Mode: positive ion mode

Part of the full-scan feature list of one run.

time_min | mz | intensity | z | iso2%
15.63 | 115.964 | 3.2e1 | - | -
15.63 | 510.501 | 3.0e1 | - | -
15.63 | 624.654 | 2.1e1 | - | -
15.63 | 547.498 | 1.6e1 | - | -
15.63 | 185.988 | 1.1e1 | - | -
15.63 | 113.518 | 1.1e1 | - | -
15.63 | 480.440 | 1.0e1 | - | -
15.63 | 137.966 | 9.1e0 | - | -
15.64 | 548.510 | 3.5e1 | - | -
15.64 | 628.587 | 2.3e1 | - | -
15.64 | 512.511 | 2.0e1 | - | -
15.64 | 538.529 | 4.1e1 | - | -
15.64 | 518.456 | 1.1e1 | - | -
15.65 | 145.957 | 3.0e1 | - | -
15.65 | 637.350 | 1.0e1 | - | -
15.66 | 508.487 | 2.3e1 | - | -
15.66 | 514.531 | 1.2e1 | - | -
15.67 | 186.983 | 4.7e1 | - | -
15.67 | 602.559 | 3.4e1 | - | -
15.67 | 548.516 | 2.9e1 | - | -
15.67 | 100.961 | 2.0e1 | - | -
15.68 | 522.505 | 3.7e1 | - | -
15.68 | 580.578 | 3.6e1 | - | -
15.68 | 568.576 | 3.5e1 | - | -
15.68 | 690.698 | 1.8e1 | - | -
15.68 | 103.962 | 1.7e1 | - | -
15.68 | 521.485 | 1.2e1 | - | -
15.69 | 384.351 | 5.9e1 | - | -
15.69 | 100.012 | 4.9e1 | - | -
15.69 | 223.992 | 4.5e1 | - | -
15.69 | 638.659 | 2.0e1 | - | -
15.69 | 506.465 | 1.6e1 | - | -
15.69 | 562.533 | 4.1e1 | - | -
15.69 | 102.131 | 2.0e1 | - | -
15.69 | 700.661 | 1.6e1 | - | -
15.69 | 188.973 | 1.1e1 | - | -
15.70 | 566.568 | 3.8e1 | - | -
15.70 | 165.990 | 2.8e1 | - | -
15.70 | 715.207 | 2.1e1 | - | -
15.70 | 114.017 | 1.7e1 | - | -
